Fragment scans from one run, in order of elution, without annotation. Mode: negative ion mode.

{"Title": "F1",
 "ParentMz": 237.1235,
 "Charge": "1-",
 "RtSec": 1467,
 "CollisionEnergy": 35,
 "ms2": [[79.956, 4.2], [166.053, 100.0], [193.133, 8.2], [237.124, 56.8]]}

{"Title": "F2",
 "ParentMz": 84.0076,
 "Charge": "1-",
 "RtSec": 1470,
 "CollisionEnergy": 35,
 "ms2": [[56.272, 86.9], [64.431, 85.0], [69.138, 100.0], [71.320, 94.5], [73.855, 85.6]]}

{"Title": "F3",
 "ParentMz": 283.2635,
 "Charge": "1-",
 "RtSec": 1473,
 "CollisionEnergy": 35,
 "ms2": [[283.135, 0.9], [283.196, 0.9], [283.264, 100.0], [283.316, 1.1]]}

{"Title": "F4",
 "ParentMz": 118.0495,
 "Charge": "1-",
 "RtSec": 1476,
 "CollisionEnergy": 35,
 "ms2": [[60.019, 4.2], [64.961, 3.9], [72.008, 100.0], [72.044, 8.0], [73.028, 7.4], [74.023, 98.9], [76.096, 4.0], [78.957, 6.2], [94.887, 4.6], [100.924, 6.2], [118.050, 55.6]]}

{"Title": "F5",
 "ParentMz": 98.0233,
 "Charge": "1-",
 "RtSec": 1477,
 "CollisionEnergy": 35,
 "ms2": [[60.992, 1.5], [68.994, 3.6], [70.028, 4.1], [78.049, 0.9], [98.023, 100.0]]}

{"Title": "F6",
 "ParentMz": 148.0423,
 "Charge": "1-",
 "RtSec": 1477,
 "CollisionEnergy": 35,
 "ms2": [[50.347, 70.8], [57.336, 67.6], [71.895, 79.4], [89.904, 74.6], [95.192, 100.0], [141.185, 95.9]]}

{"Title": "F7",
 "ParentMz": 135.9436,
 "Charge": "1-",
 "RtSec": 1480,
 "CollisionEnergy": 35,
 "ms2": [[80.964, 28.3], [92.049, 19.2], [93.033, 4.7], [108.055, 5.8], [109.941, 100.0], [135.944, 80.5]]}

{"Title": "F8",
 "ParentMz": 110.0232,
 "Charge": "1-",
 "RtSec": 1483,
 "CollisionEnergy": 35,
 "ms2": [[58.029, 84.0], [59.849, 58.7], [60.361, 60.5], [73.636, 70.6], [78.957, 100.0], [80.964, 84.1], [87.670, 64.0]]}

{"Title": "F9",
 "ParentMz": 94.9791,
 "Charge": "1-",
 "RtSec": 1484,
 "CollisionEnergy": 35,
 "ms2": [[76.969, 60.6], [94.979, 100.0]]}

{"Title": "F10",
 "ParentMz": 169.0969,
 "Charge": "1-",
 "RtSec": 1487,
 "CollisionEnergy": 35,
 "ms2": [[66.033, 1.5], [68.012, 1.3], [71.012, 6.6], [71.080, 1.1], [72.905, 1.1], [81.951, 1.6], [82.028, 2.5], [104.888, 1.0], [140.070, 1.7], [169.097, 100.0]]}

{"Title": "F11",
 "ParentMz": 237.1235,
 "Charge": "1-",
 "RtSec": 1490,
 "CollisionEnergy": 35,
 "ms2": [[79.956, 3.9], [166.053, 100.0], [193.134, 8.0], [237.124, 54.1]]}

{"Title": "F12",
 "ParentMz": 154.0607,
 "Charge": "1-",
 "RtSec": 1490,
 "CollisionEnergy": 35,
 "ms2": [[68.019, 2.4], [72.007, 3.1], [80.036, 2.2], [80.964, 5.2], [81.044, 3.9], [93.044, 33.8], [108.055, 3.5], [109.039, 3.3], [110.060, 6.1], [110.071, 9.5], [127.075, 2.6], [136.051, 3.6], [136.990, 4.6], [137.034, 28.8], [154.061, 100.0]]}

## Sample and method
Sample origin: Saccharomyces cerevisiae
MS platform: Thermo Q Exactive Orbitrap
Sample: extract: 80% methanol; material: yeast cells; genotype: wild type; medium: yeast Synthetic Complete Medium
Title: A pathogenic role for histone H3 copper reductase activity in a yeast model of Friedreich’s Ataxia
